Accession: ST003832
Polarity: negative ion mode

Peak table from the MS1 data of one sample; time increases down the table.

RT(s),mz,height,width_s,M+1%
540,424.055,4.3e4,4,-
541,401.058,4.4e5,17,-
541,352.070,3.7e5,21,19
541,409.044,2.5e5,11,-
541,419.068,1.8e5,15,-
541,409.080,1.3e5,13,-
541,427.055,1.1e5,9,-
541,130.015,5.2e5,50,-
541,408.060,3.5e5,12,-
541,219.176,2.3e5,28,-
541,354.057,2.1e5,12,-
541,279.059,1.9e5,6,-
541,435.079,1.4e5,19,24
541,247.046,1.3e5,16,-
541,134.989,9.6e4,6,-
541,333.063,8.8e4,3,-
541,332.044,8.6e4,6,-
541,159.067,6.6e4,7,-
541,145.034,6.1e4,7,-
541,406.045,5.5e4,13,-
541,344.032,5.1e4,12,-
541,378.049,4.2e4,7,-
543,212.021,1.7e5,22,-
543,203.020,1.6e5,10,-
543,168.041,1.1e5,7,-
543,408.048,9.2e4,12,-
543,426.071,9.2e4,12,-
543,343.029,6.9e4,4,-
543,397.026,6.3e4,6,-
543,263.041,5.2e4,7,-
543,291.053,4.4e4,13,-
544,245.031,4.6e5,13,11
544,346.057,4.1e5,9,11
544,698.084,1.1e5,9,-
544,335.027,8.8e4,13,-
544,441.090,6.5e4,7,-
544,148.034,2.7e5,30,-
544,210.034,2.3e5,21,-
544,371.084,2.1e5,6,-
544,238.979,2.1e5,15,-
544,389.034,1.9e5,6,-
544,347.027,1.8e5,13,-
544,232.984,1.5e5,7,-
544,345.028,1.5e5,17,-
544,112.012,1.4e5,15,-
544,201.041,1.3e5,15,-
544,146.106,1.2e5,6,-
544,327.034,1.2e5,6,16
544,161.046,1.0e5,16,-
544,134.865,1.0e5,6,-
544,191.039,8.6e4,10,-
544,409.009,7.8e4,7,-
544,407.046,7.5e4,9,-
544,363.057,7.4e4,10,-
544,278.003,7.2e4,6,-
544,234.981,6.5e4,4,-
544,373.023,6.4e4,9,-
544,333.028,6.3e4,9,-
544,391.069,6.2e4,28,-
544,230.998,6.0e4,6,-
544,409.064,5.1e4,15,-
544,391.054,5.0e4,9,-
544,405.049,4.7e4,9,-
544,370.061,4.2e4,6,-
545,278.999,2.2e5,7,-
545,461.075,1.0e5,11,-
546,201.022,4.1e5,6,-
546,363.039,3.0e5,10,-
546,392.065,2.7e5,37,-
546,382.064,2.4e5,10,-
546,449.075,1.8e5,6,10
546,321.081,1.7e5,12,-
546,357.028,1.6e5,9,-
546,114.056,1.5e5,25,-
546,429.049,1.4e5,4,-
546,233.067,1.3e5,10,-
546,320.077,1.2e5,9,-
546,344.074,1.1e5,6,-
546,366.041,1.1e5,10,-
546,407.028,7.6e4,9,-
546,327.018,6.9e4,4,-
546,378.074,6.3e4,6,-
546,422.064,5.9e4,4,-
546,576.032,5.7e4,9,-
546,694.134,5.7e4,13,-
546,280.984,5.4e4,4,-
546,338.087,4.6e4,9,-
546,294.083,4.5e4,4,-
547,392.053,3.4e5,9,-
547,361.023,2.9e5,7,11
547,445.080,5.4e4,12,-
547,335.009,4.7e4,7,-
547,540.054,4.6e5,12,19
547,369.057,3.5e5,10,-
547,121.030,3.4e5,32,-
547,372.031,3.1e5,7,-
547,390.049,2.5e5,7,-
547,379.070,2.4e5,7,6
547,72.993,2.1e5,21,-
547,251.078,1.3e5,7,-
547,389.054,1.3e5,17,-
547,479.086,1.3e5,8,-
547,353.038,1.1e5,4,-
547,390.999,1.1e5,6,-
547,312.067,1.0e5,4,-
547,367.029,9.9e4,4,-
547,295.068,9.0e4,4,-
547,699.087,8.9e4,4,-
547,421.063,8.4e4,7,-
547,578.028,8.1e4,4,-
547,570.046,7.8e4,4,-
549,176.020,4.7e5,4,-
549,394.053,2.3e5,7,-
549,277.057,2.3e5,4,-
549,522.088,1.9e5,12,14
549,360.027,1.0e5,6,-
550,233.031,3.5e5,4,-
550,88.012,3.4e5,6,-
551,359.062,6.3e4,19,-
551,300.040,5.7e4,12,-
553,311.063,5.6e5,4,-
554,386.114,9.8e4,32,-
554,231.063,4.3e5,10,-
556,234.992,4.7e5,19,-
556,375.014,4.5e5,4,-
556,350.882,4.2e5,19,-
556,533.059,3.9e5,4,-
556,374.054,3.6e5,4,-
557,350.889,1.8e5,7,-
557,415.082,6.5e4,15,-
557,417.046,4.5e4,13,-
557,551.034,3.1e5,4,-
559,429.078,5.6e4,10,-
559,377.009,4.6e4,23,-
560,390.017,6.3e4,25,-
560,571.055,4.2e5,17,-
561,422.101,7.8e4,13,-
561,436.025,7.2e4,23,-
563,437.021,3.1e5,16,-
563,351.029,1.6e5,13,-
563,543.061,1.2e5,28,30
563,352.043,7.6e4,16,-
563,433.007,4.4e4,22,-
563,535.076,5.5e5,25,-
563,390.037,4.9e5,6,-
564,419.010,7.5e4,17,-
564,352.038,6.8e4,22,-
564,309.081,5.7e4,17,-
564,352.083,5.4e4,17,-
564,423.080,4.9e4,13,-
564,577.033,4.5e4,19,-
565,455.086,5.5e5,15,-
565,557.062,3.1e5,4,-
566,454.089,9.1e4,19,-
566,536.079,8.3e4,25,-
566,452.981,5.7e4,17,-
566,438.024,5.1e4,25,-
566,330.980,4.5e4,12,-
566,292.068,4.5e4,19,-
566,255.233,4.9e5,4,-
566,551.057,3.1e5,4,-
567,359.067,1.4e5,34,-
567,381.025,8.8e4,23,-
567,542.065,6.2e4,26,-
567,572.059,6.1e4,23,-
567,573.018,5.9e4,16,-
568,351.087,5.1e5,7,-
568,565.038,3.7e5,6,-
569,587.029,7.1e4,20,-
569,437.075,4.4e4,19,-
569,311.062,4.5e5,13,-
570,550.060,1.0e5,20,-
571,142.999,5.3e5,28,-
571,361.059,4.8e5,6,-
572,351.029,9.6e4,9,-
572,456.089,6.3e4,18,-
572,359.227,4.8e4,13,-
572,394.068,4.7e5,46,-
572,407.064,3.5e5,12,-
572,351.232,3.2e5,4,-
572,330.047,2.8e5,4,-
572,315.013,2.8e5,6,-
573,534.080,7.2e4,32,-
573,412.064,5.8e4,9,-
573,350.063,3.7e5,12,-
573,396.069,3.7e5,10,-
573,306.077,2.6e5,15,-
573,349.044,2.4e5,4,-
573,377.046,2.2e5,4,-
575,370.060,1.7e5,4,-
576,358.867,6.0e4,12,-
576,435.060,4.8e4,9,-
576,88.004,4.3e5,94,-
576,556.107,1.7e5,4,-
576,359.021,1.7e5,35,-
576,321.047,1.6e5,6,-
576,303.036,1.2e5,4,-
577,507.081,7.0e4,22,-
577,533.116,5.5e4,10,-
577,573.149,5.3e4,12,-
578,116.983,4.0e5,6,-
578,351.235,1.9e5,6,-
578,346.048,1.8e5,18,-
579,279.054,1.1e5,6,-
579,201.022,4.6e5,31,-
579,732.141,3.9e5,10,-
579,359.095,2.7e5,4,-
579,306.056,1.8e5,4,-
579,395.054,1.8e5,4,-
579,331.032,1.3e5,6,-
581,894.231,5.4e5,13,-
581,193.036,3.2e5,13,-
581,283.265,1.7e5,7,-
581,265.020,1.5e5,4,-
581,349.020,1.2e5,9,-
581,295.068,1.2e5,4,-
581,364.053,1.1e5,4,-
582,78.959,5.5e5,7,-
582,139.004,1.4e5,6,-
582,377.999,8.6e4,4,-
582,344.049,8.3e4,6,-
584,110.025,5.4e5,175,-
584,122.985,5.1e5,18,-
584,121.030,4.7e5,88,-
584,323.063,4.3e5,34,24
584,337.042,2.8e5,18,-
584,322.079,2.6e5,6,-
584,167.036,2.3e5,16,-
584,489.070,2.2e5,7,-
584,143.108,2.0e5,89,-
584,88.988,1.7e5,37,-
584,240.052,1.6e5,4,-
584,134.048,1.4e5,9,-
584,233.031,1.3e5,7,-
584,227.202,1.2e5,4,-
584,348.048,1.1e5,4,-
584,293.052,1.1e5,4,-
584,96.009,1.0e5,6,-
584,371.042,8.0e4,4,-
584,291.036,7.8e4,4,-
584,494.127,7.5e4,4,-
585,242.080,2.9e5,14,5
585,315.082,1.7e5,7,7
585,659.234,4.4e4,9,-
585,152.012,4.4e5,16,-
585,344.061,3.9e5,12,-
585,168.028,3.1e5,15,-
585,175.007,2.7e5,10,-
585,688.215,2.4e5,9,42
585,95.962,1.9e5,16,-
585,280.036,1.6e5,12,-
585,377.043,1.2e5,13,-
585,374.087,1.1e5,9,-
585,409.100,1.0e5,10,-
585,365.054,9.7e4,4,-
585,332.063,8.7e4,16,-
585,280.984,7.4e4,4,-
585,476.166,6.6e4,7,-
587,228.065,1.5e5,6,-
587,382.064,1.2e5,6,-
587,130.088,1.2e5,81,-
587,454.103,9.8e4,4,-
587,247.094,9.6e4,10,-
587,369.068,7.4e4,4,-
587,230.987,7.0e4,4,-
587,276.073,6.8e4,4,-
587,398.059,6.1e4,4,-
587,383.066,5.5e4,4,-
588,372.039,1.1e5,19,-
588,318.052,4.2e5,9,-
588,183.062,3.5e5,15,-
588,408.060,1.8e5,22,-
588,279.054,1.7e5,8,-
588,129.056,1.6e5,52,-
588,355.053,1.4e5,11,-
588,265.057,1.4e5,16,-
588,366.069,1.1e5,4,-
588,304.068,7.8e4,4,-
588,373.058,7.7e4,4,-
588,320.063,7.5e4,18,-
588,258.062,7.3e4,4,-
588,394.080,7.1e4,4,-
588,307.048,7.0e4,6,-
588,345.028,7.0e4,12,-
588,421.098,6.8e4,4,-
588,419.068,6.1e4,4,-
588,429.049,6.0e4,6,-
588,427.126,5.9e4,12,-
590,119.035,3.2e5,55,-
590,157.124,2.5e5,63,-
590,212.021,1.6e5,24,-
590,238.979,1.4e5,11,-
590,112.040,1.2e5,4,-
590,229.035,1.1e5,4,-
590,533.139,9.8e4,9,-
590,137.025,9.5e4,33,-
590,293.052,8.1e4,4,-
590,246.063,6.4e4,4,-
590,350.883,5.3e4,4,-
590,309.047,5.3e4,4,-
590,412.567,4.7e4,3,-
590,301.066,4.2e4,4,-
591,98.025,2.8e5,64,-
591,197.007,2.6e5,25,-
591,175.051,2.4e5,12,-
591,176.045,1.9e5,9,-
591,113.036,1.7e5,231,-
591,200.025,1.3e5,7,-
591,225.065,1.3e5,6,-
591,135.045,9.4e4,15,-
591,226.049,7.5e4,4,-
591,334.126,7.2e4,12,-
591,362.050,6.4e4,4,-
591,335.004,6.1e4,6,-
591,388.071,5.8e4,4,-
591,338.045,5.5e4,4,15
591,269.249,5.4e4,4,-
591,344.980,5.3e4,4,-
591,250.145,5.3e4,4,-
591,394.976,5.3e4,4,-
592,149.046,1.4e5,42,-
592,156.031,1.4e5,16,-
592,123.902,1.2e5,19,-
592,93.035,1.1e5,10,-
592,343.092,8.9e4,4,-
592,126.020,5.7e4,18,-
592,235.171,4.7e4,7,-
592,235.046,4.2e4,4,-
594,88.041,2.7e5,13,-
594,96.009,1.4e5,27,-
594,491.129,1.3e5,6,-
594,256.237,1.1e5,17,-
594,229.036,9.1e4,4,-
594,566.115,7.7e4,22,-
594,348.075,7.6e4,17,-
594,363.057,7.6e4,10,-
594,308.063,7.0e4,9,-
594,231.063,5.7e4,4,-
594,353.038,5.6e4,4,-
594,244.986,4.4e4,6,-
595,300.050,1.7e5,15,-
595,302.052,1.0e5,22,-
595,278.999,2.2e5,28,-
595,301.047,1.6e5,7,-
595,116.035,1.3e5,76,-
595,114.056,1.3e5,75,-
595,261.062,1.3e5,16,-
595,102.020,1.2e5,33,-
595,143.072,1.1e5,28,-
595,134.047,1.0e5,36,-
595,205.961,1.0e5,12,-
595,112.999,9.6e4,79,-
595,315.097,9.2e4,7,-
595,395.054,8.7e4,12,-
595,363.983,7.5e4,4,-
595,277.145,7.5e4,12,-
595,233.155,7.4e4,9,-
595,278.003,6.4e4,22,-
595,425.086,5.6e4,15,-
595,347.079,4.9e4,4,-
595,320.989,4.8e4,6,-
595,535.075,4.3e4,4,-
595,445.092,4.3e4,7,-
597,165.020,3.5e5,526,-
597,330.046,1.5e5,11,-
597,476.083,5.2e4,12,-
597,394.081,4.7e4,4,-
597,588.097,4.7e4,15,-
598,435.079,3.1e5,14,24
598,393.037,6.1e4,18,-
598,127.999,2.0e5,39,-
598,360.027,1.6e5,19,-
598,171.103,1.4e5,27,-
598,191.090,8.4e4,19,-
598,154.012,5.9e4,6,-
598,402.050,5.5e4,4,-
598,356.031,4.9e4,4,-
598,372.056,4.8e4,12,-
598,350.051,4.7e4,7,-
598,76.012,4.4e4,13,-
600,461.075,3.4e5,13,14
600,142.999,2.9e5,54,-
600,550.118,2.7e5,25,-
600,411.566,2.5e5,9,18
600,568.131,1.7e5,30,-
600,199.171,1.5e5,79,-
600,204.999,1.1e5,40,-
600,86.001,1.1e5,13,-
600,364.070,1.0e5,12,-
600,369.021,1.0e5,10,8
600,530.105,9.4e4,10,-
600,118.023,9.4e4,7,-
600,460.079,8.7e4,15,-
600,144.067,8.2e4,7,-
600,367.077,8.0e4,56,-
600,453.089,6.3e4,6,-
600,303.017,5.9e4,4,-
600,546.100,5.7e4,6,-
600,493.065,4.6e4,10,-
600,381.069,4.5e4,4,-
